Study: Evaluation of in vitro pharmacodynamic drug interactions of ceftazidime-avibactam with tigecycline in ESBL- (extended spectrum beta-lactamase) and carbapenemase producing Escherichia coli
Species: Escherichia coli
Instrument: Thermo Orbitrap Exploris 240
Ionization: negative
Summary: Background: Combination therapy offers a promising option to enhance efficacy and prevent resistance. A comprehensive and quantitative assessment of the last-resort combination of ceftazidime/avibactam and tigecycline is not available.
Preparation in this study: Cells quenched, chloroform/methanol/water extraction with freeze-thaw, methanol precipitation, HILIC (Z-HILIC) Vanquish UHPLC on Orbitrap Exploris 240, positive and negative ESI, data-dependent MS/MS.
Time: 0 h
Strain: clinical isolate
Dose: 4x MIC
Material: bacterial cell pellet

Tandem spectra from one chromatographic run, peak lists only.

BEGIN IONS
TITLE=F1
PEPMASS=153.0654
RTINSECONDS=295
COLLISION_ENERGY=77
109.0756 100
153.0658 94
109.0299 41
83.5530 20
91.6688 18
96.5230 18
93.5698 17
83.5257 16
END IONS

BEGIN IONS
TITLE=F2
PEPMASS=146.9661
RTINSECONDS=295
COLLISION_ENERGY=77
61.9885 100
45.9935 3
END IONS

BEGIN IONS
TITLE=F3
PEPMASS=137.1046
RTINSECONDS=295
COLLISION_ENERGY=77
137.1048 100
90.0962 1
88.0801 1
46.0017 1
45.0005 1
90.9900 1
56.0367 1
END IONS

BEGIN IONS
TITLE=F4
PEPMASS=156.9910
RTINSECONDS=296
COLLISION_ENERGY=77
59.0139 100
112.9222 11
44.0634 10
146.0004 10
END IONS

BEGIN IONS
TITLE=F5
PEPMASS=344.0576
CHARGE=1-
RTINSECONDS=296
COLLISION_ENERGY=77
170.0931 100
153.0653 70
154.9493 31
127.3001 29
235.5780 29
END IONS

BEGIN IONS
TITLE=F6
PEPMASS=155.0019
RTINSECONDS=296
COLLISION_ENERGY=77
88.8060 100
130.4460 94
END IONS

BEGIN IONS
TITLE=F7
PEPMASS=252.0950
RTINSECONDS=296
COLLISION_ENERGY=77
170.0919 100
153.0656 44
72.0094 11
59.0142 5
END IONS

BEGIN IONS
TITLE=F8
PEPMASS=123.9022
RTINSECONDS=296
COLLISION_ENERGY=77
123.9023 100
41.0146 4
82.0409 4
76.2695 3
92.5727 3
END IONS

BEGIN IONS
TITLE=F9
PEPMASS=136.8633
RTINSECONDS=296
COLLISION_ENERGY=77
136.8629 100
81.9194 2
END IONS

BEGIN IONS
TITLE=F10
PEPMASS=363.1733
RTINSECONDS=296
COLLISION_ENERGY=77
170.0921 100
153.0654 50
72.0093 9
323.9482 3
END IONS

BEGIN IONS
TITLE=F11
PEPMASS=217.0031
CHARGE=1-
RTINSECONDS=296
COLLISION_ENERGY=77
59.0139 100
174.9931 19
95.5722 8
95.1564 8
57.7567 8
48.6014 8
51.5896 8
51.6179 8
110.8278 7
85.2394 7
END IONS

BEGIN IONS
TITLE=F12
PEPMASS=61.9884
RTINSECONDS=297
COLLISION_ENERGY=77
61.9885 100
45.9935 7
END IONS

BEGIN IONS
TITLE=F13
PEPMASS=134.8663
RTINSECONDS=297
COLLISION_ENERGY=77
134.8656 100
134.8926 4
END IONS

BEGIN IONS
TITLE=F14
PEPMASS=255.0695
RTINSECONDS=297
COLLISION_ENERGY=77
61.9885 100
179.1727 4
53.0585 4
END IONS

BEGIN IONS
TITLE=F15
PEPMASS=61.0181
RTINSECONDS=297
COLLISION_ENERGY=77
61.0182 100
END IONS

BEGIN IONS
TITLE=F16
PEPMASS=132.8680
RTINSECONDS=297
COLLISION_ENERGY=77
132.8681 100
66.0099 2
87.0150 1
96.0156 1
80.9633 1
END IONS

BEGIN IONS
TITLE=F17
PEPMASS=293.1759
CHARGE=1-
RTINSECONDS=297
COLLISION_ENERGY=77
221.1550 100
236.1056 56
220.1473 50
192.1161 8
96.9605 4
193.1607 3
71.0138 3
232.0768 3
220.1739 3
END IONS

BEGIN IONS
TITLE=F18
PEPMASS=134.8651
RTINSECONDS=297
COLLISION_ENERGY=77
134.8656 100
51.0156 1
END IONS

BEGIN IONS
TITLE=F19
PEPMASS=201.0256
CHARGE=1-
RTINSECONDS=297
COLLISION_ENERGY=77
59.0139 100
157.0355 6
201.0264 5
114.0116 4
END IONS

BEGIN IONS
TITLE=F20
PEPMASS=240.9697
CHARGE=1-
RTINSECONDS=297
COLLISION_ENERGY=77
59.0139 100
113.3940 6
171.1463 6
112.8190 6
74.5265 6
107.1582 5
END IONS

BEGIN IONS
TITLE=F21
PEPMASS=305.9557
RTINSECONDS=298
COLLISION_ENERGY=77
72.0093 100
170.0923 95
269.9795 80
153.0657 62
94.0781 29
267.9819 26
END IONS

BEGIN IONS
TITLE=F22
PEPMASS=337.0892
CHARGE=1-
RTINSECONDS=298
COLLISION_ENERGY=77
61.9886 100
301.0586 29
161.9762 27
70.0604 27
211.0138 26
END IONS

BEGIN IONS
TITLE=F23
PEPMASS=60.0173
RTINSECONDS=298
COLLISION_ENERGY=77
60.0173 100
59.0140 1
END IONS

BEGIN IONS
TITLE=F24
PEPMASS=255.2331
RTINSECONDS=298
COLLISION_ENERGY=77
255.2330 100
61.9885 47
END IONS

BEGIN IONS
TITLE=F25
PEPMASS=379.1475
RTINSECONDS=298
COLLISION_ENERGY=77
170.0921 100
153.0655 44
72.0091 12
73.9112 7
106.1126 7
135.8256 6
END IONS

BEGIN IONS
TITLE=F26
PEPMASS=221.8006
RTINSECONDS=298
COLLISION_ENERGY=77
123.9022 100
221.8015 13
78.9861 11
63.9629 8
59.0738 5
END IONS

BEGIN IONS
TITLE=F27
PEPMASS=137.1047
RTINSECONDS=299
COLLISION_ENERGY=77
137.1048 100
90.0955 1
END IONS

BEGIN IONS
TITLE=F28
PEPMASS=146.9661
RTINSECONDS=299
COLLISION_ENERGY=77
61.9884 100
45.9935 4
END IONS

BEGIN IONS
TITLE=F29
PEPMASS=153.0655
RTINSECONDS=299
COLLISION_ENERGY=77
153.0655 100
109.0755 96
109.0291 22
102.0039 15
END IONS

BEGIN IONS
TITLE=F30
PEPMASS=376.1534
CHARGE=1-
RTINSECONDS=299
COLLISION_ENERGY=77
173.8214 100
321.3059 94
73.9761 81
140.9501 69
END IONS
